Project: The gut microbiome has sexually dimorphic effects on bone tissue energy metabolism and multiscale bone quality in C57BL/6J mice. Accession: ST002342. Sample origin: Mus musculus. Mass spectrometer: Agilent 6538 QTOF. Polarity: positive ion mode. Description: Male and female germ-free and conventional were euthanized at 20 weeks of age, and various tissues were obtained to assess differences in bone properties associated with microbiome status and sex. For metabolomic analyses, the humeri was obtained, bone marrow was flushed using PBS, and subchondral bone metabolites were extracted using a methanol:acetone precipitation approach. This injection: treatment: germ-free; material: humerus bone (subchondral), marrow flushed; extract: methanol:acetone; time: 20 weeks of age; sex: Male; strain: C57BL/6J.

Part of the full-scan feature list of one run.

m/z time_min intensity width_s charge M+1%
115.956 7.56 6.6e3 61 - -
162.916 7.63 8.0e3 116 - -
118.915 7.63 6.7e3 15 - -
101.948 7.68 7.9e4 368 - -
113.961 7.68 1.4e4 212 - -
114.914 7.68 1.0e4 82 - -
107.947 7.70 7.9e3 192 - -
231.905 7.72 6.9e3 105 - -
123.962 7.75 6.8e3 198 - -
138.097 7.77 3.2e4 19 1 13
137.962 7.97 6.7e3 117 - -
141.953 8.02 6.5e3 162 - -
138.101 8.11 2.6e4 46 - -
109.940 8.16 9.5e4 260 - -
138.097 8.18 2.8e4 19 - -
137.106 8.18 6.6e3 188 - -
118.919 8.31 7.1e3 49 - -
115.975 8.34 8.3e3 157 - -
120.964 8.38 6.8e3 33 - -
122.961 8.56 8.9e4 245 - -
120.968 8.59 6.2e3 14 - -
112.954 8.75 1.2e4 210 - -
108.957 9.47 6.5e3 207 - -
138.097 9.63 1.9e4 15 - -
124.963 9.68 8.7e3 59 - -
136.927 9.99 1.0e4 304 - -
138.097 10.31 1.7e4 71 - -
124.959 10.49 6.7e3 10 - -
118.919 10.86 1.0e4 306 - -
124.963 10.92 6.2e3 22 - -
138.101 11.42 1.3e4 8 - -
156.887 11.52 8.9e3 267 - -
138.101 13.13 9.2e3 12 1 12
138.097 14.19 8.6e3 44 - -
138.101 14.51 7.7e3 25 - -
124.086 14.67 9.1e4 25 - -
138.097 14.83 6.8e3 15 - -
138.097 15.26 7.7e3 14 - -
138.097 15.49 7.4e3 11 - -
138.097 15.83 6.5e3 25 - -
124.086 16.08 6.6e4 93 - -
124.082 16.40 6.0e4 8 - -
124.082 16.65 5.4e4 12 - -
113.006 17.19 1.1e4 291 - -
124.086 17.83 3.5e4 94 - -
106.001 17.92 6.9e4 441 - -
140.956 18.35 9.5e3 282 - -
141.953 18.39 6.8e3 27 - -
181.981 18.42 6.3e3 233 - -
194.932 18.46 1.0e4 334 - -
120.964 18.53 8.0e3 76 - -
122.946 18.67 6.4e3 249 - -
136.996 18.73 6.4e3 244 - -
109.940 18.78 1.1e5 217 - -
131.999 18.80 2.1e4 296 - -
123.962 18.85 7.7e3 162 - -
112.954 18.89 1.3e4 199 - -
131.927 18.92 8.2e3 163 - -
124.082 18.98 2.1e4 10 - -
141.953 19.03 1.0e4 41 - -
120.968 19.07 7.1e3 42 - -
122.961 19.10 9.8e4 221 - -
104.005 19.12 3.0e4 279 1 5
124.082 19.19 1.8e4 11 - -
113.961 19.21 1.5e4 211 - -
141.957 19.30 9.8e3 15 - -
107.947 19.35 8.2e3 170 - -
120.964 19.46 7.5e3 35 - -
141.953 19.51 8.2e3 112 1 16
124.082 19.60 1.8e4 11 - -
100.928 19.69 9.3e3 204 - -
115.956 20.21 9.1e3 215 - -
120.968 20.26 6.3e3 34 - -
124.086 20.78 1.9e4 50 - -
164.925 22.03 7.3e3 30 - -
107.965 22.07 4.7e4 33 - -
192.941 22.09 6.8e3 19 - -
277.917 22.09 6.1e3 18 - -
124.082 22.19 1.8e6 25 1 8
166.128 22.21 2.0e4 23 1 16
147.087 22.21 1.1e4 34 - -
138.097 22.23 2.0e5 31 - -
139.104 22.23 1.8e4 11 - -
118.120 22.23 8.3e3 128 - -
152.115 22.28 2.6e4 27 - -
184.883 22.34 9.1e3 40 - -
139.104 22.37 1.3e4 11 - -
243.936 22.43 1.3e4 59 - -
217.103 22.43 1.1e4 33 - -
200.950 22.55 1.1e4 16 - -
437.190 22.55 7.0e3 7 - -
137.106 22.64 1.8e4 97 - -
284.326 22.66 1.5e4 54 - -
216.918 22.89 2.4e4 108 - -
139.100 22.89 6.9e3 14 - -
218.915 22.93 9.0e3 91 - -
217.103 22.96 1.1e4 38 - -
556.848 22.96 6.4e3 16 - -
270.975 22.98 7.0e3 108 - -
352.890 23.03 6.8e3 99 - -
420.875 23.05 7.5e3 12 - -
404.912 23.09 6.5e3 54 - -
336.925 23.16 8.7e3 19 - -
200.950 23.21 1.2e4 54 - -
139.100 23.21 6.5e3 48 - -
702.859 23.23 1.2e4 27 - -
420.882 23.23 8.3e3 68 - -
488.867 23.30 6.1e3 105 - -
692.827 23.32 7.4e3 93 - -
556.856 23.32 6.5e3 98 - -
624.837 23.32 6.2e3 106 - -
608.866 23.34 1.0e4 95 - -
472.898 23.34 6.9e3 89 - -
676.854 23.34 6.6e3 97 - -
540.878 23.37 8.2e3 93 - -
336.918 23.37 7.1e3 22 - -
404.905 23.37 6.1e3 23 - -
138.097 23.39 4.5e4 23 - -
702.850 23.41 1.4e4 23 - -
760.812 23.43 7.4e3 83 - -
404.912 23.46 6.0e3 22 - -
217.097 23.50 9.0e3 15 - -
420.882 23.71 6.9e3 12 - -
702.859 23.73 1.2e4 8 - -
138.097 23.87 3.4e4 20 - -
200.945 23.87 6.9e3 14 - -
217.097 23.91 7.5e3 35 - -
137.106 23.96 1.2e4 11 - -
162.992 24.07 6.2e3 56 - -
200.945 24.14 5.9e3 41 - -
217.103 24.18 7.7e3 15 - -
702.859 24.50 8.2e3 15 - -
